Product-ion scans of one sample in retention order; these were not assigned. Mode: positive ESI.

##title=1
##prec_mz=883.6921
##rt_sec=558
mass/charge	Height
872.7057	100.0
883.6961	29.5
835.6118	14.2
184.0721	12.5
711.6168	8.0
873.7050	4.6

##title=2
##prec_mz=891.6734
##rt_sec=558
mass/charge	Height
891.6816	100.0
856.7413	84.7
574.4853	23.2
602.5172	17.3
576.5059	15.6
600.5051	11.3
573.4855	11.2
874.7468	10.0
601.5167	9.3
575.5034	7.5
590.4511	7.4
604.5371	7.3
578.5181	7.0
504.3422	6.9

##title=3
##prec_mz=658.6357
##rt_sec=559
mass/charge	Height
640.6245	100.0
658.6415	53.3
360.3517	16.8

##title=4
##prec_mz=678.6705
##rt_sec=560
mass/charge	Height
643.6332	100.0
660.6585	18.1
395.3488	17.5
678.6680	12.3
642.6378	5.7
361.3557	5.5
362.3569	5.1
641.6232	4.1
264.2678	3.3
363.3604	3.0

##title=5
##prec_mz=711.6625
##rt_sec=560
mass/charge	Height
578.5197	100.0
438.3641	81.3
412.3481	59.5
437.3617	47.7
411.3453	42.0
606.5493	34.0
410.3334	26.0
577.5165	21.3
409.3308	20.2
661.6128	11.4
524.4695	7.9
440.3773	7.6
465.4013	5.8
605.5399	5.7

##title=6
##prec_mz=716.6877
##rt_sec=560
mass/charge	Height
716.6837	100.0
59.0631	30.4
339.2889	9.2
575.5027	5.9
575.5466	5.5
601.5050	3.9
575.4880	2.3
184.0795	1.5
378.2781	1.1

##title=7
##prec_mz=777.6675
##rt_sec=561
mass/charge	Height
777.6633	100.0
59.0631	15.1
662.6096	10.4
717.5634	3.5
687.6323	3.3
423.3835	3.0
339.2902	2.1
321.2110	1.8
379.2913	1.6
385.2746	1.6
717.5961	1.0
687.6114	1.0
775.1324	0.9
184.0750	0.9

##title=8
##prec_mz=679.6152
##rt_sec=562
mass/charge	Height
679.6125	100.0
661.6622	61.8
644.6390	51.4
661.6149	34.3
396.3545	29.2
395.3510	26.0
397.3694	20.3
339.2885	13.8
293.3016	10.5
264.2716	9.2
643.6367	6.1
362.3596	5.7
425.3976	5.2
394.3531	5.2

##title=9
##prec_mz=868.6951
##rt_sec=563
mass/charge	Height
577.5096	100.0
579.5229	93.0
578.5180	76.6
576.5043	62.4
551.4924	59.5
550.4899	53.9
833.7431	53.0
851.7627	47.4
809.5988	40.0
184.0736	34.7
575.5010	19.0
553.5054	16.7
685.6080	16.6
846.6833	15.9

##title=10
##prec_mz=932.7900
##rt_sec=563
mass/charge	Height
874.7118	100.0
932.7772	27.2
873.7080	12.1
184.0734	7.1

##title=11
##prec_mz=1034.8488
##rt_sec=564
mass/charge	Height
1034.8380	100.0
1016.8413	62.2
894.6866	10.4
974.8314	5.8
574.5593	5.1
590.5496	4.5
592.5646	4.1
572.5371	4.0
313.2754	3.9
264.2693	3.8
551.5007	3.7
548.5320	2.5
974.6597	2.3
530.5321	2.0

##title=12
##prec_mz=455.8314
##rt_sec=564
mass/charge	Height
321.2104	100.0
455.8341	29.1
407.3171	26.3
339.2194	7.6
163.0169	4.1
426.3239	3.1

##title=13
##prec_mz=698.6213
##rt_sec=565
mass/charge	Height
663.6147	100.0
341.3043	86.6
398.3692	18.3
340.2941	14.1
681.6039	11.9
399.3708	10.4
339.2884	8.4
426.4047	7.7
427.4050	7.6
425.3622	7.2
397.3624	7.1
312.2593	6.4
607.5647	6.2
397.3317	5.1

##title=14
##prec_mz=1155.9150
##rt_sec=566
mass/charge	Height
689.6398	100.0
1138.8821	74.0
1155.9161	33.0
352.2831	26.8
603.5316	3.7
605.5461	3.7
687.6259	3.2

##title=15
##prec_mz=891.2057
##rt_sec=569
mass/charge	Height
886.7126	100.0
873.7094	97.7
872.6994	90.4
887.7216	88.1
591.4927	81.7
575.4991	40.7
891.2022	38.1
184.0737	31.9
619.5236	30.5
617.5112	29.4
603.5272	25.6
577.5176	17.9
850.6287	13.1
592.5010	9.8

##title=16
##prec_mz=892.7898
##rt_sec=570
mass/charge	Height
575.4999	100.0
892.7846	86.8
857.7534	82.5
603.5299	66.9
601.5153	59.0
577.5146	50.9
875.7593	27.5
593.5042	9.3
619.5213	6.8
592.4959	5.8
573.4839	5.2
839.7433	5.1
621.5296	4.1
833.6047	3.5

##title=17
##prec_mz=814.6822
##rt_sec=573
mass/charge	Height
814.6830	100.0
547.4699	32.5
543.4381	28.4
797.6519	20.0
573.4863	18.5
575.5007	15.3
519.4387	12.7
184.0735	12.6
517.4227	11.7
571.4684	11.3
599.5000	9.3
493.4229	6.6
197.0808	5.0
545.4540	3.9

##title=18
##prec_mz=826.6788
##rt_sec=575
mass/charge	Height
826.6824	100.0
808.6597	33.4
628.6002	11.5
646.6057	11.1
766.5026	7.3
685.6076	5.1
809.6886	5.1
264.2682	5.0
481.4229	4.1
505.4250	2.8
561.4880	2.5
711.6199	2.5
529.4139	2.2
744.6158	2.1

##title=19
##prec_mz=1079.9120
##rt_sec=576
mass/charge	Height
1044.8761	100.0
1062.8850	42.3
1079.9171	10.6
600.5686	6.7
618.5798	6.1
602.5828	3.3

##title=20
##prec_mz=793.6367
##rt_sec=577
mass/charge	Height
521.4464	100.0
522.4493	80.2
520.4442	59.4
549.4769	53.1
550.4802	45.5
548.4739	31.2
519.4380	17.8
547.4678	13.3
776.6713	12.3
495.4310	11.2
576.4960	9.8
494.4224	9.6
493.4177	9.3
575.4940	8.0

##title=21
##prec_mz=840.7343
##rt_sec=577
mass/charge	Height
519.4386	100.0
573.4849	61.5
569.4543	54.7
823.6762	47.3
597.4853	35.8
543.4382	31.4
545.4540	25.6
599.4999	16.2
601.5142	15.2
547.4703	13.7
571.4685	12.1
311.2571	8.8
287.2365	8.3
595.4711	7.1

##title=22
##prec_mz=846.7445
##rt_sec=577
mass/charge	Height
661.6085	100.0
184.0734	97.2
788.6105	18.7
100.1128	14.7
185.0760	8.8
811.6730	4.6
843.9553	4.3

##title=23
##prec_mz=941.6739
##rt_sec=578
mass/charge	Height
195.0356	100.0
941.6739	71.7
116.9685	5.2
596.4907	3.4
622.4926	3.2
747.6033	3.1

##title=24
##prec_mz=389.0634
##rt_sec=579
mass/charge	Height
195.0369	100.0
116.9688	29.4
371.0540	18.3
389.0681	4.9
134.9788	4.3

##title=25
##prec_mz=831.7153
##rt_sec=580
mass/charge	Height
831.7098	100.0
59.0637	22.6
690.6440	12.4
184.0734	2.3
829.0389	1.4
394.4057	1.3
395.4082	0.9
689.6367	0.9
814.6992	0.9
813.6714	0.8
339.2863	0.8
814.6617	0.7
340.2918	0.7

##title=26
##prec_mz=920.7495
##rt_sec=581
mass/charge	Height
920.7484	100.0
603.5323	50.1
575.5007	20.2
885.7819	14.8
775.6625	8.4
601.5155	7.0
465.3559	6.2
493.3871	5.8
903.7970	5.8
491.3716	5.7
573.4847	4.4
764.6379	4.2
757.6262	4.1
503.4079	3.9

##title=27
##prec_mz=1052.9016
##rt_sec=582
mass/charge	Height
1052.8885	100.0
1034.8761	62.7
858.7020	50.1
394.4035	10.9
366.3719	6.9
253.0878	6.3
264.2676	4.3
589.5627	4.0
561.5209	3.7
184.0727	3.3
626.6093	3.0
608.6034	2.7
590.5767	2.6
604.5944	2.0

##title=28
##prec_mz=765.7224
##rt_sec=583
mass/charge	Height
578.5212	100.0
492.4128	90.9
550.4880	83.7
494.4259	58.8
491.4074	48.9
466.3965	39.0
522.4573	34.8
493.4224	32.3
520.4418	28.8
465.3936	26.1
549.4871	25.5
577.5148	25.1
576.5040	18.6
524.4718	15.4

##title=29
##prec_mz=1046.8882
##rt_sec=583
mass/charge	Height
1046.8859	100.0
1028.8772	72.5
602.5830	10.8
264.2683	4.9
628.5979	4.3
630.6154	4.0
620.5912	2.7
427.3034	2.7
604.5989	2.6
262.2526	2.4
584.5739	2.3

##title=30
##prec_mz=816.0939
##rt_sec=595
mass/charge	Height
184.0733	100.0
549.4855	16.7
543.4402	4.8
545.4560	4.3
125.0009	3.4
185.0759	3.1

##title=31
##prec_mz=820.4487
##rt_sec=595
mass/charge	Height
548.4714	100.0
549.4742	76.4
547.4685	45.6
575.4927	20.1
522.4577	18.1
574.4890	16.5
521.4491	15.4
523.4608	13.5
577.5069	12.8
576.5038	12.7
520.4422	11.9
803.6980	10.7
573.4836	5.0
519.4380	4.6

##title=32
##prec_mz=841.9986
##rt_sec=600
mass/charge	Height
184.0741	100.0
535.4685	86.0
547.4661	60.5
521.4556	51.2
575.5007	30.8
561.4808	27.9
549.4946	24.1
533.4642	22.3
509.4435	21.9
563.4942	20.2
507.4477	15.2
547.4919	8.1
577.5029	6.7
599.5013	5.1

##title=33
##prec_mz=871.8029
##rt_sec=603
mass/charge	Height
854.7211	100.0
600.5003	93.3
574.4848	90.0
573.4816	75.1
599.4979	66.3
576.5012	65.6
572.4711	58.1
575.4983	51.2
598.4877	43.6
571.4683	41.3
836.7142	24.9
597.4844	23.6
602.5166	18.9
261.2216	12.5

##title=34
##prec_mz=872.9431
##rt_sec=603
mass/charge	Height
575.4915	100.0
855.7274	99.0
601.5065	91.1
574.4870	88.4
600.5031	78.9
573.4800	72.6
577.5065	56.4
576.5033	54.9
599.4959	51.8
572.4731	39.7
184.0741	26.6
598.4891	23.2
837.7194	16.9
571.4700	13.0

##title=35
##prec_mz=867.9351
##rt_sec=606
mass/charge	Height
808.5941	100.0
589.5012	88.4
579.5117	60.5
684.5870	59.2
552.4971	53.1
88.0767	47.5
551.4905	47.2
184.0749	39.2
563.4941	35.8
550.5067	29.5
850.7780	29.3
523.4838	28.7
595.4634	24.5
580.5153	24.2

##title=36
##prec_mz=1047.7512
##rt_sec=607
mass/charge	Height
195.0361	100.0
1047.7427	75.6
853.7095	7.3
116.9697	4.8

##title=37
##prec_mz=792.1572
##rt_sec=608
mass/charge	Height
521.4611	100.0
519.4188	91.5
547.4707	85.4
612.6049	72.3
607.5518	72.0
492.5038	64.8
549.4704	34.2
184.0743	29.7
606.5328	27.0
185.0771	19.9
264.2719	17.8
606.5566	13.5

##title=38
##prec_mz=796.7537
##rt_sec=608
mass/charge	Height
523.4617	100.0
551.4919	78.4
522.4574	77.7
550.4887	60.1
525.4755	55.2
524.4728	51.1
521.4535	25.2
549.4839	15.8
553.5063	12.0
496.4411	10.9
579.5228	10.5
552.5030	9.7
497.4448	9.5
578.5180	7.2

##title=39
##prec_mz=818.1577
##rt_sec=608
mass/charge	Height
184.0740	100.0
547.4626	78.7
551.5003	41.1
521.4601	33.4
549.4938	31.2
545.4648	28.1
799.6675	20.1
185.0753	19.1
573.4789	16.5
547.5071	9.0
633.5582	8.7
519.4269	7.8
186.0812	7.0
575.5017	6.2

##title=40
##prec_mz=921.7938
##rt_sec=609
mass/charge	Height
576.5054	100.0
575.5016	59.6
904.7440	27.3
648.5018	20.0
650.5235	17.5
624.5058	14.8
622.4879	14.1
621.4844	7.8
649.5195	6.9
311.2390	6.8
647.5034	6.7
623.5002	6.6
600.5058	6.5
574.4911	5.4

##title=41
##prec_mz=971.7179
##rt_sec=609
mass/charge	Height
195.0366	100.0
971.7119	46.3
626.5200	7.5
954.7576	7.4
911.7114	5.9
116.9691	5.5
624.5151	5.2
906.6308	4.3
650.5337	4.1
698.5203	3.7
575.5382	3.7
872.6954	3.7
623.5024	3.3

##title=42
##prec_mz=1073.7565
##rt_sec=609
mass/charge	Height
195.0359	100.0
116.9680	5.5
1070.4580	4.3
878.7400	3.5
847.7452	3.4
879.7325	3.3

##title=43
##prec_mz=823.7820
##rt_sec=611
mass/charge	Height
550.4835	100.0
551.4904	95.9
552.4943	78.4
549.4764	74.3
548.4723	33.5
578.5091	29.2
577.5049	27.1
524.4655	19.6
523.4602	18.7
576.5037	11.5
522.4554	11.3
525.4775	10.4
806.7146	7.4
526.4785	7.1

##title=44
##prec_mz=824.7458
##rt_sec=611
mass/charge	Height
824.7446	100.0
551.4863	27.4
552.4901	24.3
550.4797	21.3
553.4971	14.6
549.4761	13.5
578.5092	6.2
579.5129	5.5
524.4650	4.8
548.4703	4.4
525.4699	4.2
523.4588	3.6
577.5039	3.6
526.4781	2.4

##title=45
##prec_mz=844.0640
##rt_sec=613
mass/charge	Height
184.0735	100.0
573.4714	15.1

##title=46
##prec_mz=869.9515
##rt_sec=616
mass/charge	Height
184.0735	100.0
599.4907	50.5
601.5212	44.3
855.7675	30.2
602.5376	25.3
572.4876	24.7
855.7119	22.6
577.5064	12.4
543.4711	6.0

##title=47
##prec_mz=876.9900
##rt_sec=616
mass/charge	Height
577.5035	100.0
578.5104	84.7
576.4976	83.0
579.5154	68.5
603.5197	66.5
859.7495	62.6
602.5131	55.5
604.5231	53.9
575.4920	45.6
605.5303	40.8
601.5078	28.7
574.4860	14.8
580.5286	11.1
600.5089	8.1

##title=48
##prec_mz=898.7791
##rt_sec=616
mass/charge	Height
601.5103	100.0
881.7468	90.6
599.4956	87.5
898.7719	59.1
603.5255	32.4
863.7402	18.1
627.5309	13.0
263.2368	12.1
575.4996	11.2
339.2890	9.9
895.8964	8.4
337.2733	8.1
603.1207	7.6
261.2215	7.1

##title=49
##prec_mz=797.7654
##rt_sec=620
mass/charge	Height
524.4726	100.0
552.5037	58.6
523.4691	56.2
551.4997	24.2

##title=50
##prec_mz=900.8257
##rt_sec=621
mass/charge	Height
601.5090	100.0
603.5227	79.9
883.7579	73.0
600.5024	62.1
602.5181	60.1
184.0736	38.2
578.5176	28.8
579.5214	26.3
577.5087	24.9
599.4992	20.5
576.4995	18.1
627.5219	17.5
605.5364	16.5
604.5319	13.6

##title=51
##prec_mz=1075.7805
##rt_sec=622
mass/charge	Height
195.0355	100.0
1075.7772	74.3
881.7173	16.6
881.7505	11.4
881.7712	6.2
819.6415	5.4
880.7274	4.8
631.6116	4.4
848.7876	4.1
1057.9307	3.8
1057.8990	3.1

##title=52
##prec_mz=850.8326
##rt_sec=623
mass/charge	Height
577.5063	100.0
576.5032	88.3
579.5213	78.6
551.4906	77.4
550.4876	76.7
578.5181	72.3
575.5007	33.7
549.4853	32.3
552.5038	16.2
553.5077	15.9
605.5383	14.6
833.7447	12.4
604.5362	10.0
848.0402	5.1

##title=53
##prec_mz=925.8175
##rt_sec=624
mass/charge	Height
604.5364	100.0
626.5204	69.0
908.7741	60.9
603.5329	58.3
625.5165	35.4
602.5229	21.7
652.5384	16.3
339.2902	13.9
578.5200	13.1
601.5167	12.9
628.5353	12.8
577.5160	9.0
287.2376	8.7
576.5056	8.3

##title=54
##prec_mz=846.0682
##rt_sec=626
mass/charge	Height
184.0733	100.0
661.6067	30.9
575.5008	25.4
574.4934	21.3
185.0763	16.7
573.4838	15.5
547.4694	13.5
788.6126	10.3
549.4807	8.7
660.5890	6.1
125.0008	5.9
810.6848	5.5
550.4991	4.4
842.9634	4.1

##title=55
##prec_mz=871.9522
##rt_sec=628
mass/charge	Height
184.0735	100.0
600.5017	10.7
574.4869	8.6
185.0784	8.5
854.7319	6.8
813.6750	6.6
598.4957	6.6
572.4668	3.9
599.4903	3.8

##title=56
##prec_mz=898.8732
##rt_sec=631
mass/charge	Height
577.5169	100.0
601.5174	81.1
599.5017	71.1
625.5146	54.2
881.7552	49.1
551.5018	45.5
603.5337	20.5
575.5021	15.1
589.5132	12.8
184.0743	11.2
313.2722	9.4
287.2361	7.9
339.2903	7.1
591.5341	6.6

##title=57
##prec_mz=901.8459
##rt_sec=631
mass/charge	Height
602.5159	100.0
601.5125	79.4
604.5311	69.5
884.7697	57.2
603.5291	57.1
600.5040	14.0
628.5350	11.4
866.7617	10.9
578.5194	9.6
599.4995	7.5
339.2891	7.2
263.2370	6.7
898.9054	6.5
265.2525	6.1

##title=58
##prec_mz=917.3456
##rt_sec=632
mass/charge	Height
917.3397	100.0
612.8827	68.3
613.8883	38.4
611.8752	5.6
614.8901	3.1
617.5359	2.8
618.5487	2.2

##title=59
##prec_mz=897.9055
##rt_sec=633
mass/charge	Height
577.5114	100.0
551.4976	84.0
549.4883	29.1
579.0894	18.0
239.2360	17.9
313.2757	15.6
579.5173	15.3
265.2517	14.7
578.5260	14.4
578.8850	11.6
599.5010	10.5
579.5422	10.5
600.5132	10.3
184.0726	10.1

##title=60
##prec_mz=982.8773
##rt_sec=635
mass/charge	Height
982.8698	100.0
788.6102	18.3
100.1130	6.2
184.0742	3.5
640.4963	1.8
681.6328	1.7
788.6865	1.2
824.7850	1.1
788.6610	1.1
947.8565	0.9
681.5865	0.7
578.5282	0.7
577.5138	0.7
881.7144	0.6

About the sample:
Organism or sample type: Mus musculus
Material: sciatic nerve
Strain: BL6 (C57BL/6J)
Time: 36 weeks of age
Method: QTOF positive mode
Treatment: control diet
Genotype: wild type
Title: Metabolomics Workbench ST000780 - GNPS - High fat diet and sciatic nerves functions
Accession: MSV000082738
